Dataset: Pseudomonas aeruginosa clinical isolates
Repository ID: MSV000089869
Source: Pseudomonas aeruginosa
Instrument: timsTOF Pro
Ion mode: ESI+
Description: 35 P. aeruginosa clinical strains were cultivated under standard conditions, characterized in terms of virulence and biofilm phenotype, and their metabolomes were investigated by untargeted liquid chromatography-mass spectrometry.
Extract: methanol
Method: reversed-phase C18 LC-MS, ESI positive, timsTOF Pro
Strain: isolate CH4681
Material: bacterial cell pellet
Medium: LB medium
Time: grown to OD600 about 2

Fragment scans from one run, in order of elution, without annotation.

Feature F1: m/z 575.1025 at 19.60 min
53.0376;52.9|55.0504;36.5|57.0706;54.1|90.9799;100.0|116.0357;38.8|174.1270;38.8|176.0743;61.2|183.1058;32.9|185.1128;32.9|186.1248;35.3|195.1032;36.5|197.0809;37.6|198.1276;37.6|291.1588;37.6|293.2438;45.9|302.8920;32.9|378.0158;32.9|573.5132;62.4

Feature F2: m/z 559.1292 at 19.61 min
55.0551;1.9|73.0462;1.7|81.0327;1.7|89.0623;1.5|90.9771;4.1|158.9664;2.8|163.0512;1.1|180.9672;1.3|208.8897;0.9|225.0407;1.3|226.9520;1.2|228.1828;1.4|278.1928;1.2|284.0450;1.2|355.1537;2.0|375.1016;1.3|557.2495;0.9|559.1301;100.0

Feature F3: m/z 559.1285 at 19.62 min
80.9485;0.9|90.9775;1.2|93.0730;0.8|99.0831;1.4|115.0773;0.9|141.0711;0.9|158.9645;1.3|218.9208;1.6|223.9048;1.4|225.0432;0.9|225.0599;1.1|226.9545;2.7|353.1513;1.2|502.4462;1.3|541.1161;1.0|543.1048;1.1|557.4338;0.9|559.1287;100.0

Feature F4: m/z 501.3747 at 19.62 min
80.9481;5.4|90.9774;4.7|122.0174;4.0|142.9386;2.5|150.9794;3.9|156.9569;3.5|158.9647;5.8|162.0495;3.9|170.9751;2.8|172.0858;3.1|178.0659;4.7|207.1060;6.2|227.9564;4.4|275.1686;3.6|299.0352;3.2|320.9580;3.1|366.9513;4.8|501.3755;100.0

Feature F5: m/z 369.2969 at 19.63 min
73.0459;30.1|96.9230;4.0|96.9932;4.1|98.9182;2.4|149.0443;4.0|159.0711;7.7|166.0620;3.8|169.0772;6.0|172.0757;7.4|176.0635;4.8|186.0946;5.9|197.0795;8.4|207.0341;3.3|212.1437;4.5|279.0852;6.7|281.0491;3.1|369.2977;100.0

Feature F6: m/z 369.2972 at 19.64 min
58.0747;4.1|73.0462;18.9|80.9483;3.8|91.0579;9.8|96.9208;2.8|121.1024;3.2|159.0746;4.8|162.0957;4.3|172.0770;4.6|184.9833;5.2|192.9764;2.5|198.9559;3.4|207.0335;2.9|222.9350;2.9|253.1044;2.5|266.9984;3.2|355.0679;3.5|369.2983;100.0

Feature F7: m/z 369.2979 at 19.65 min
73.0468;24.5|96.9985;4.3|101.0591;4.4|109.1047;6.2|128.1148;5.4|142.1242;4.4|156.9497;4.9|158.9636;4.8|159.0671;6.9|172.0755;9.4|177.0505;4.6|182.0938;4.3|184.9872;5.7|207.0338;4.7|266.9987;5.7|281.0531;6.0|313.2145;4.4|369.2975;100.0

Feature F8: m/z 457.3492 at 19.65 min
90.9768;10.6|104.1066;3.9|120.9878;6.8|128.9548;6.4|142.9364;4.3|143.0094;5.6|176.0644;7.0|217.1556;6.0|252.9699;6.4|254.9502;5.0|290.9227;3.1|294.1553;2.9|320.2521;4.4|457.3496;100.0

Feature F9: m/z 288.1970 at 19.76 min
82.9471;8.7|90.9766;15.4|93.0564;11.0|128.0491;7.4|133.0442;7.2|135.1192;10.5|142.0641;8.5|146.0604;38.7|147.0680;32.8|175.0623;43.3|186.0549;8.5|187.0573;12.6|187.1136;8.5|188.0714;14.4|189.0744;12.0|202.0850;9.5|238.1668;9.2|288.1954;100.0

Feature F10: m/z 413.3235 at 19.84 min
81.0693;6.7|111.1109;10.9|121.0669;13.1|150.1351;5.4|156.9536;13.8|190.0194;7.4|213.0092;13.5|217.1069;8.7|218.9215;8.7|219.0931;11.9|224.1467;9.3|238.0973;6.7|413.3241;100.0

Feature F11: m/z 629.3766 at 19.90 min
59.0493;12.3|89.0595;8.5|129.0674;8.0|131.0836;6.3|140.9889;6.0|158.0177;8.5|159.1169;10.1|177.1097;6.5|197.1161;7.8|199.1497;7.5|274.8632;6.5|295.1680;7.0|298.9254;6.5|358.9052;7.8|414.8181;8.5|430.3359;8.5|610.4587;7.3|629.3757;100.0

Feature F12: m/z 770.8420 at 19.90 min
67.0535;7.5|71.0869;10.4|83.0845;14.8|90.9766;18.3|95.0829;7.7|98.0956;6.9|156.9528;11.0|158.9654;12.5|180.9938;8.5|195.0033;100.0|198.9737;10.4|226.9518;61.5|294.9372;8.9|350.2888;7.1|362.9241;12.3|365.0030;7.1|575.5013;14.8|600.5009;7.5

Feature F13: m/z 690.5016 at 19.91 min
55.0533;14.1|57.0710;10.1|67.0542;18.7|71.0861;31.2|80.9487;11.0|81.0707;16.7|83.0845;14.7|90.9776;14.5|95.0863;16.3|149.1316;16.9|216.9246;16.3|220.0943;10.1|226.9523;45.7|280.2591;22.9|549.4853;100.0|550.4872;39.3|551.4921;9.9|688.4228;17.1

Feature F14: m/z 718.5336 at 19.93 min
71.0841;7.3|83.0844;12.5|85.0630;7.5|91.9800;12.3|95.0866;16.0|97.1034;9.4|121.0999;7.3|242.9269;6.8|274.1798;6.8|309.3020;6.8|340.2881;11.0|392.2242;6.8|575.5001;9.7|577.5146;100.0|578.5189;43.3|579.5286;80.7|580.5338;11.6|716.6933;9.0

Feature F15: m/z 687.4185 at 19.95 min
55.0527;4.7|57.0706;10.6|89.0598;2.8|115.0551;4.2|166.0907;5.4|195.0005;3.7|214.0080;4.4|237.2219;3.4|310.0385;3.3|312.2668;4.0|356.2624;3.9|383.2068;3.3|547.2730;3.0|547.4736;2.7|549.4865;23.4|575.5064;2.8|685.6439;3.2|687.4182;100.0

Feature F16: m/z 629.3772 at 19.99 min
59.0495;16.7|70.0640;12.7|89.0591;19.6|101.0717;10.9|117.0901;14.1|121.1001;12.0|131.0079;11.2|137.0621;11.6|151.0781;9.4|156.0948;13.0|181.0882;9.8|185.1326;13.4|197.0902;11.2|302.2154;10.5|341.0170;11.2|352.2473;10.5|568.2654;12.0|629.3759;100.0

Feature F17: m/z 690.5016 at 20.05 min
55.0535;6.3|57.0703;5.6|67.0544;4.1|69.0692;3.4|81.0691;5.2|90.9770;7.3|97.1020;6.8|133.0805;3.6|158.9645;4.7|214.9130;3.7|219.2103;4.7|226.9523;12.4|239.2403;6.2|313.2733;3.6|549.4848;100.0|550.4874;33.0|551.4913;5.4|688.6780;4.1

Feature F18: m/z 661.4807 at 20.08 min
81.0695;8.7|115.0736;8.2|120.0075;15.2|153.0506;10.1|158.9659;8.9|161.0215;7.5|165.1146;9.2|184.1078;8.0|184.8896;7.2|184.9793;8.2|198.0900;14.5|200.0424;9.9|226.9568;8.0|252.9747;11.8|288.9168;7.7|290.2476;8.2|338.2818;7.5|661.4803;100.0

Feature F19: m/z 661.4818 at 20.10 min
57.0696;9.1|89.0580;4.9|90.9790;4.9|127.1094;7.1|142.9404;5.1|143.0325;6.6|145.9617;7.6|158.9588;5.6|186.9798;4.9|198.0941;6.9|215.1398;4.6|320.9666;4.6|325.2659;5.1|332.8622;4.6|547.3682;4.6|627.8346;4.8|659.6379;5.9|661.4818;100.0

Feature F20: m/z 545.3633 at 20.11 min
57.0342;6.3|59.0530;11.1|80.9471;12.5|184.9868;8.5|193.1077;4.5|194.1156;7.5|200.9565;6.7|224.9430;4.7|249.0978;5.3|275.1297;8.3|278.1881;6.1|279.1741;4.9|391.1654;5.9|440.9675;5.1|505.4162;5.5|511.3810;7.1|543.5611;5.7|545.3632;100.0

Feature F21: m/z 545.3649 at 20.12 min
57.0303;6.1|90.9776;9.8|97.1352;2.4|117.0947;4.2|139.0736;9.4|216.9202;2.7|230.9261;4.4|272.2390;4.4|272.9374;5.8|283.9046;2.6|376.2081;4.4|377.3080;4.4|443.4491;3.2|511.3727;3.5|513.2344;2.6|543.4754;7.1|545.3659;100.0

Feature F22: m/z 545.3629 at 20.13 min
57.0343;6.3|80.9485;4.8|129.9860;5.6|174.1271;3.5|224.1456;5.8|250.1604;8.1|282.8996;5.5|303.1123;4.6|463.2046;3.2|528.3124;3.5|545.3657;100.0

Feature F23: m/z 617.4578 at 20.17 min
45.0321;5.1|106.9526;2.2|144.1912;2.6|158.9614;2.2|174.1287;3.4|226.9489;5.3|246.1113;3.1|285.1814;2.6|287.8848;2.1|312.9312;2.5|314.2886;3.9|425.2182;2.1|550.3694;2.2|615.4280;2.5|615.5555;3.2|617.4556;100.0

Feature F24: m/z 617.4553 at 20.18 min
57.0328;1.9|81.0164;1.5|91.0632;1.6|96.9195;2.0|109.0271;1.6|121.1039;1.5|173.1354;1.5|175.0362;1.7|184.9836;1.6|216.9236;1.4|218.9192;1.5|230.1903;1.5|274.1361;1.8|376.2982;1.7|488.4240;1.5|497.2817;2.1|605.9601;1.7|617.4542;100.0

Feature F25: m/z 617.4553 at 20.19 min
106.9512;4.6|111.0411;4.5|162.9418;2.4|171.1041;5.1|198.1259;3.6|216.9267;4.8|226.9494;2.5|269.1856;3.2|270.2189;5.2|289.2028;2.7|292.2055;3.8|301.1401;2.4|399.2509;3.5|408.3616;2.9|481.2504;3.9|582.8607;4.0|615.7423;3.8|617.4550;100.0

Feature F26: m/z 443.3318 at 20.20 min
94.0666;6.9|149.0368;4.3|164.0346;5.6|171.9745;7.2|172.9258;14.1|181.9519;7.7|214.1634;8.2|216.1751;9.6|226.9543;5.1|240.9171;9.3|306.9445;6.1|398.1833;9.6|409.2677;7.2|412.2997;9.8|441.4285;11.7|443.3321;100.0

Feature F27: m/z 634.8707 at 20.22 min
57.0705;12.6|81.0686;7.2|90.9767;45.0|140.0653;7.8|142.0289;8.8|155.1074;8.8|156.9549;8.8|158.9642;22.3|170.0955;8.4|187.1357;9.5|226.9511;100.0|227.9589;6.9|292.9281;9.7|296.8744;7.6|304.9415;7.6|362.9258;13.5|493.3917;13.5|494.3900;13.0

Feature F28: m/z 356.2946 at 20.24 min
61.0099;6.8|67.0550;2.7|90.9767;2.7|97.0464;3.4|114.0835;2.4|120.0434;3.7|130.0684;2.5|158.0587;2.9|159.0672;60.6|160.0703;7.4|172.0756;52.0|173.0804;6.9|184.0730;3.7|186.0906;13.3|200.1084;3.4|214.1269;3.8|256.1738;2.7|356.2950;100.0

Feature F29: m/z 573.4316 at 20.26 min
81.0707;5.0|90.9853;4.2|97.0985;5.2|104.1061;2.9|133.0896;5.5|162.0513;3.6|174.1289;3.1|182.9718;3.6|190.0458;3.1|225.0712;4.3|233.0934;3.1|242.9262;5.9|252.9694;4.5|299.0045;3.2|330.1560;4.5|373.2431;3.2|538.8395;4.6|573.4307;100.0

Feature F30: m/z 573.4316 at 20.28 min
69.0715;2.5|90.9760;2.7|96.9240;1.9|107.0853;2.0|200.8640;1.4|216.9222;3.3|232.0900;3.2|281.2119;2.1|336.2810;2.2|366.9019;1.3|433.3661;1.3|500.2574;2.1|516.3290;1.5|573.4302;100.0

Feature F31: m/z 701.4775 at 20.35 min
55.0539;3.5|89.0607;4.7|90.9773;6.7|96.9237;2.9|134.0279;2.5|156.9524;4.3|158.9644;9.6|162.0482;3.1|187.0654;2.6|224.9483;3.3|226.9528;49.6|227.9561;5.2|292.9308;3.2|294.9421;2.5|430.9072;2.7|560.4424;3.1|669.9490;3.3|701.4749;100.0

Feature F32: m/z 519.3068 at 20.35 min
62.9808;7.7|94.0254;4.6|129.9909;4.6|148.9339;6.0|158.9640;6.0|172.1106;6.0|226.1563;3.4|258.0841;5.1|266.9108;3.3|282.1383;6.3|283.1230;7.4|287.0828;3.6|294.8769;5.8|296.1441;8.6|312.1670;4.1|441.3688;3.8|517.3670;13.7|519.3067;100.0

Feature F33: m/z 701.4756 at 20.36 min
89.0611;4.8|90.9767;35.8|149.1309;4.9|156.9586;4.9|158.9632;6.6|223.0828;4.8|224.9429;10.4|226.9521;46.1|292.9336;8.3|293.9348;6.6|322.2507;5.0|362.9273;16.0|430.9158;4.3|438.2793;6.5|561.4801;5.5|563.4963;4.3|699.9505;4.5|701.4760;100.0

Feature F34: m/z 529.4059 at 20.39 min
82.9444;2.0|90.9761;2.1|132.9883;1.5|158.9662;1.6|159.9691;2.0|173.0804;1.6|177.1112;1.3|187.0890;2.0|200.9501;2.4|226.9519;3.3|250.1747;1.5|260.1446;3.3|266.9313;1.9|301.1845;1.4|395.1841;1.5|410.7497;1.4|420.8247;1.8|529.4072;100.0

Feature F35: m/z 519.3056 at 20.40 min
57.0692;3.0|69.0690;2.9|122.0680;3.0|150.1350;3.4|163.0010;2.6|175.1279;3.3|189.1002;2.1|194.1105;2.6|198.0862;2.4|207.0455;2.4|217.0908;3.0|239.0821;3.6|309.2824;3.2|362.2864;2.4|517.3492;2.5|517.3685;6.2|517.4586;2.5|519.3046;100.0

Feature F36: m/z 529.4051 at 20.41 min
73.0665;1.8|85.9965;1.8|89.0590;3.3|90.9760;7.7|174.1251;2.4|177.1098;2.4|199.0690;2.0|217.1227;1.6|222.1277;2.4|226.9546;3.4|230.0833;2.1|328.0077;1.8|328.0580;1.6|496.3293;2.5|497.2887;1.6|515.4421;1.8|527.3798;2.4|529.4055;100.0

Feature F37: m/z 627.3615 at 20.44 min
57.0684;4.9|80.9468;5.6|90.9767;8.6|95.0874;5.3|106.9510;6.0|128.9517;5.6|148.1105;5.0|156.9529;5.0|197.2282;7.5|212.8879;4.4|218.9196;7.2|226.9521;6.6|227.9539;12.8|228.9506;5.3|232.0898;4.2|251.9661;4.6|426.2339;6.6|627.3608;100.0

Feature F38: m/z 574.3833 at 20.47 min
67.0146;6.6|81.0670;7.6|101.1042;6.8|106.9506;3.3|108.0865;4.7|110.0727;3.6|175.0335;3.6|183.9674;5.0|240.1375;5.7|300.8709;4.4|320.9589;5.0|345.7099;7.7|356.8633;3.6|471.3460;3.6|502.2915;3.6|504.4576;6.4|572.5423;4.2|574.3817;100.0

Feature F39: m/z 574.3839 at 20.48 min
82.9455;3.3|90.9778;6.1|107.0853;2.9|115.0755;4.0|117.0884;3.2|156.9595;4.1|158.9681;3.5|176.9380;4.6|177.0693;4.2|184.9868;4.0|199.1374;6.1|216.9228;4.1|243.9409;3.4|254.1442;3.0|275.1636;4.1|303.1179;4.1|572.5278;3.2|574.3857;100.0

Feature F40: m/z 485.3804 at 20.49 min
80.9465;2.7|90.9788;4.9|101.0738;8.4|144.9975;2.8|172.1142;5.0|174.9659;3.1|175.1292;4.2|180.9427;3.6|194.1130;3.3|198.9952;4.9|226.9492;2.9|231.0754;2.7|285.1783;3.4|292.9219;4.3|415.2751;4.3|420.2853;3.4|428.3323;3.8|485.3802;100.0

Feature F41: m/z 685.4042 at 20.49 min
82.9446;8.6|107.0867;7.6|117.0696;6.4|122.9219;7.6|157.9566;12.0|162.9449;6.1|172.1376;9.6|191.0794;6.1|226.9492;11.0|241.0999;9.6|259.2086;6.6|287.9993;7.4|359.2465;8.3|418.3824;14.2|434.8963;6.4|624.8409;6.4|683.6148;6.4|685.4030;100.0

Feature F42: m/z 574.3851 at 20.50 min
90.9760;3.8|139.0732;4.8|189.1007;3.9|226.1572;3.7|238.1548;3.2|243.9304;2.9|298.0565;3.0|304.9359;2.5|312.0374;4.8|352.8974;2.2|369.0956;3.7|372.2626;2.3|387.2270;2.3|427.2699;2.0|438.8769;2.0|506.3389;3.6|572.5125;4.2|574.3840;100.0

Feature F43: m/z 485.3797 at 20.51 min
80.9480;1.3|142.9399;0.9|147.9998;1.1|156.9525;2.2|232.9093;1.5|233.1264;1.3|239.1588;1.2|270.2799;1.6|288.9216;0.7|300.8961;1.0|305.1546;1.1|305.1714;1.3|315.1206;1.3|328.2007;2.1|329.1702;1.6|429.3147;0.9|483.3463;1.7|485.3795;100.0

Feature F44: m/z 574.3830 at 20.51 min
59.0492;2.8|82.9428;3.3|102.0724;3.7|106.9492;3.6|142.9382;3.2|164.9269;3.1|174.9393;3.3|179.1764;2.9|218.9207;3.2|224.9399;3.4|226.9568;4.5|240.9832;2.6|247.1209;3.0|252.9737;6.9|311.0139;2.8|507.0277;3.7|572.5118;6.4|574.3831;100.0

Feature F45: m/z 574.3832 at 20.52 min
59.0483;4.2|90.9759;2.9|105.0714;2.6|107.9650;2.3|110.0739;4.1|127.0753;3.0|135.1174;2.5|165.1104;2.7|176.1403;2.3|180.1104;2.7|197.0829;3.4|232.8949;3.0|303.8934;3.2|312.0072;2.7|439.0437;2.5|534.3198;2.7|572.5138;5.8|574.3824;100.0

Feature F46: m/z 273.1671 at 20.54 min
80.9485;13.5|120.0451;6.9|146.0585;10.0|147.0676;7.9|148.0710;7.6|158.0627;8.3|159.0641;21.0|160.0707;8.6|162.0519;11.4|172.0739;7.9|175.0614;19.0|231.1462;5.5|273.1683;100.0

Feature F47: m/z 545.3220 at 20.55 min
62.9822;3.7|89.0589;1.9|129.9878;3.4|134.0973;2.5|180.9594;3.2|214.9115;2.0|216.9234;3.9|221.1129;2.6|258.0798;2.5|277.1458;2.5|285.1210;1.9|309.9561;2.0|348.2643;1.9|394.2070;2.1|402.2726;2.0|404.3021;2.5|490.2439;2.0|545.3224;100.0

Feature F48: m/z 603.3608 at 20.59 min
59.0485;5.6|82.9432;4.5|95.0858;4.8|156.0020;5.4|158.9644;3.9|164.9855;3.7|179.0020;3.7|226.9631;3.7|255.2024;4.8|324.2717;4.7|334.2563;3.7|446.3054;4.5|543.3424;4.0|544.4827;5.1|545.3201;6.6|585.3525;5.1|601.5543;5.6|603.3620;100.0

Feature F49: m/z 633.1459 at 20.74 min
73.0475;3.8|81.0184;2.4|90.9763;9.9|93.0569;1.8|133.0901;2.0|156.9540;7.0|158.9643;14.1|159.9697;2.9|194.1171;1.9|224.9422;8.2|225.0601;1.8|226.9516;53.7|292.9290;3.2|294.9365;2.5|348.9910;2.6|352.2448;2.8|362.9371;1.7|633.1465;100.0

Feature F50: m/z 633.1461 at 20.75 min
73.0465;1.7|90.9768;12.2|151.0453;1.4|156.9534;3.0|158.9645;4.7|165.1121;2.0|172.0338;1.2|188.1451;1.2|224.9420;2.9|225.0687;1.2|226.9518;46.9|268.0027;1.1|292.9284;7.5|294.9421;2.1|362.9279;1.9|631.4507;1.3|631.5977;2.1|633.1455;100.0

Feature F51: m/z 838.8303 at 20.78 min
90.9764;100.0|105.0693;9.4|120.9880;8.1|131.0084;9.4|156.9527;26.9|162.0502;8.1|164.9388;7.2|175.0337;9.6|226.9513;42.9|238.0984;7.2|240.9178;7.4|292.9290;25.4|294.9369;8.8|362.9265;37.0|430.9135;35.0|514.3007;7.4|566.8907;8.5|777.4138;8.1

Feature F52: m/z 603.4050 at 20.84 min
57.0332;6.1|99.0865;7.4|148.9356;4.2|156.9512;4.2|174.1310;4.0|180.1108;5.9|194.9991;3.5|215.0677;4.3|216.9220;4.8|226.9521;6.9|229.1218;4.0|234.8958;7.2|272.8710;5.5|274.1049;4.2|561.3495;4.0|577.4052;4.3|601.5458;3.7|603.4044;100.0

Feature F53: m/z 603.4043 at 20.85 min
57.0341;4.6|80.9459;2.0|178.9978;2.0|180.9633;2.9|220.1123;4.3|242.9241;2.6|265.9685;1.6|275.1328;2.9|290.9157;2.2|352.8982;2.0|399.0313;2.9|506.3321;2.1|546.3674;1.6|573.5217;2.5|588.3862;3.0|601.3396;1.8|601.5515;3.3|603.4042;100.0

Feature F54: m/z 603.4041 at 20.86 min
70.0653;3.8|81.0318;3.1|83.0856;2.7|90.9802;3.7|109.0989;3.0|128.9548;2.6|140.0750;3.4|155.1054;3.2|174.1271;4.8|175.0362;2.4|213.1093;2.9|217.0883;2.5|297.1701;2.3|331.2055;2.2|379.9154;3.0|429.2801;2.5|600.6045;2.9|603.4047;100.0

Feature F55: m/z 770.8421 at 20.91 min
57.0704;7.7|90.9767;44.9|156.9544;7.1|158.9649;52.5|176.0662;7.3|179.0022;13.3|195.0041;42.6|196.0086;7.3|224.9402;12.5|226.9518;100.0|232.0029;7.1|298.9155;9.1|362.9278;25.3|430.9112;20.6|434.2465;7.3|487.2337;7.1|498.8961;11.3|634.8558;7.1

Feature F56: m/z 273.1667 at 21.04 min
69.0427;10.2|102.0539;9.5|130.0645;17.1|133.0504;7.0|146.0605;20.6|147.0672;10.5|159.0691;37.5|160.0703;5.7|172.0773;7.6|175.0367;7.6|175.0600;7.9|258.1465;5.1|259.1633;7.3|273.1679;100.0

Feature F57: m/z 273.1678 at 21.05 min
79.0532;11.6|80.0637;8.1|88.9767;8.4|112.1109;8.4|120.0455;7.4|125.0837;7.4|130.0640;8.7|159.0674;6.5|172.0766;13.9|175.0652;8.7|188.0713;9.7|202.1095;8.1|227.0243;7.7|273.1672;100.0

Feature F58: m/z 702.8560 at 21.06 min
90.9770;64.4|97.0995;6.0|123.9383;6.0|142.9401;7.5|156.9532;24.5|158.9657;9.8|177.1118;8.5|178.0279;4.7|184.9780;5.1|212.1068;4.7|226.9519;100.0|227.9537;10.0|260.1203;5.1|292.9333;9.0|294.2802;5.1|294.9364;6.2|328.8565;5.4|463.2753;5.2

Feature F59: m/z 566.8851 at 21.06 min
57.0718;7.2|71.0865;5.6|90.9768;68.0|91.9803;6.1|112.1109;5.0|133.0830;7.2|133.1045;5.3|135.0039;5.5|156.9542;9.2|158.9635;19.0|173.1189;5.0|175.1397;5.2|184.8893;5.2|224.9420;14.0|226.9512;100.0|227.9727;5.5|292.9190;9.0|362.9231;5.8

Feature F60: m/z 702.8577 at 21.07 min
59.0602;7.6|81.0175;4.8|82.9444;5.1|90.9768;78.8|91.9802;7.9|101.0690;6.6|133.0867;7.3|156.9540;17.6|158.9654;21.9|226.9522;100.0|244.9604;4.8|292.9291;13.8|294.9383;5.9|353.2160;5.3|362.9261;17.4|681.4615;7.0|700.4525;4.8|701.1570;6.7

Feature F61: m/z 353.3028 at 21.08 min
61.0099;16.8|80.9471;23.8|81.0184;100.0|89.0411;6.0|90.9771;34.1|94.0269;15.5|99.0632;8.1|101.0414;11.0|113.0786;7.6|127.0922;6.1|129.0732;6.1|150.0907;9.5|158.9634;10.7|165.1120;21.2|194.1152;54.3|195.1190;10.4|216.9241;5.9|353.3024;89.6

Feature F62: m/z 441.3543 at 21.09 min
57.0694;8.8|163.1109;6.9|184.1103;6.3|200.1424;10.3|305.1025;5.7|328.3005;6.1|339.2038;3.4|369.1134;6.5|411.2484;6.5|441.3560;100.0

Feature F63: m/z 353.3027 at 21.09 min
61.0100;21.2|75.0267;6.0|80.9475;20.8|81.0186;61.0|82.0221;4.0|82.9445;4.8|90.9771;18.3|94.0261;9.0|99.0621;6.5|108.0431;5.7|111.0630;6.8|136.0733;4.7|150.0898;8.0|158.9648;7.5|165.1115;11.6|194.1160;22.0|216.9228;5.0|353.3026;100.0

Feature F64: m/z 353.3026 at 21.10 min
61.0102;15.4|80.9475;12.4|81.0182;66.9|90.9765;16.7|94.0263;15.1|99.0626;5.2|101.0421;4.1|113.0791;6.6|127.0931;3.4|136.0705;3.3|150.0899;9.8|156.9549;4.1|165.1113;7.1|194.1148;34.9|195.1197;5.0|210.1103;3.5|313.2972;3.2|353.3030;100.0

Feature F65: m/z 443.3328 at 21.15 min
86.0968;8.6|95.0890;9.8|158.0964;4.6|170.9676;6.8|172.9289;9.3|185.1153;4.6|191.9557;3.7|210.1454;6.1|225.1180;6.6|342.2020;10.8|384.2906;4.4|402.2883;9.5|441.3599;6.8|443.3343;100.0

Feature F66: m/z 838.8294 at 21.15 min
90.9770;100.0|91.9835;8.0|93.0687;8.6|106.9511;10.1|131.0904;8.2|156.9540;38.6|158.9645;18.5|177.0152;8.2|226.9506;76.4|227.9561;8.2|292.9301;15.8|294.9400;27.1|352.8976;7.8|362.9246;31.8|428.9029;20.5|430.9130;21.8|451.8145;7.6|496.8869;12.3

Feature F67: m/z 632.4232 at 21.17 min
64.9767;4.9|90.9763;26.9|135.1203;4.2|156.9561;13.3|159.1124;4.0|162.0495;4.0|164.9208;4.3|165.1107;4.5|224.9428;7.5|226.9509;45.8|234.0941;4.8|290.9142;3.8|291.9727;4.3|292.9281;17.8|362.9549;3.9|428.9015;4.8|630.5940;5.3|632.4238;100.0

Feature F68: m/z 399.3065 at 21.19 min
81.0693;9.7|94.0235;5.7|101.0701;8.6|119.0841;6.1|147.1145;7.9|164.1031;3.4|169.0853;6.3|172.0736;9.5|174.0920;9.5|186.9807;5.2|210.1093;7.9|216.1267;5.0|399.3072;100.0

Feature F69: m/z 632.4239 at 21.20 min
69.0689;3.7|90.9763;36.5|148.0766;4.4|154.0593;4.1|155.0681;4.1|156.9549;12.0|158.9616;11.1|166.1203;3.9|226.9512;35.1|232.8937;7.0|292.9341;8.1|294.9362;4.9|362.9276;8.5|378.8991;4.5|408.2595;3.7|437.2331;3.7|630.5879;4.8|632.4255;100.0

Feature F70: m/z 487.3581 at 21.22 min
80.9492;16.0|80.9570;10.7|82.9430;8.3|90.9765;29.8|101.0701;7.0|120.0831;10.0|147.9604;7.0|155.0603;8.8|158.1193;11.7|165.1129;24.5|189.1023;9.3|194.1167;13.7|206.1424;11.0|226.9500;8.3|266.0811;6.8|288.1481;11.2|332.2271;8.0|487.3599;100.0

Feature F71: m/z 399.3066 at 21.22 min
62.9868;9.0|67.0021;9.8|81.0199;8.7|101.0701;9.0|107.0680;6.6|108.0429;7.1|109.1038;6.6|134.0588;10.7|134.0957;8.7|136.0747;9.6|146.1069;6.8|150.0894;7.9|157.0870;9.3|168.0956;6.0|236.1262;16.9|290.1514;7.1|341.2114;6.8|399.3080;100.0

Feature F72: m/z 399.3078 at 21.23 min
69.0693;8.6|81.0189;19.3|94.0260;9.4|108.0398;8.0|153.0529;10.2|194.1176;8.8|210.1138;6.4|298.2545;7.2|324.1327;5.6|359.1432;5.9|397.3247;8.6|399.3079;100.0

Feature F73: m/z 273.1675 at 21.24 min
69.0328;9.8|80.9483;17.1|103.0107;13.2|116.0490;10.4|133.0516;7.9|146.0578;7.6|146.0679;5.1|147.0692;6.5|159.0686;40.5|163.0584;8.7|172.0760;12.9|173.0798;5.1|174.0547;4.8|175.0609;6.7|196.1209;9.3|273.1663;100.0

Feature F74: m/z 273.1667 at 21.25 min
90.9756;13.0|117.0305;10.5|130.0648;12.3|144.0438;13.5|145.0498;6.6|147.0673;9.9|159.0678;13.0|172.0790;17.2|173.0761;9.0|175.0640;15.4|184.8870;10.5|188.0745;12.6|198.1258;9.9|199.0841;9.0|273.1661;100.0
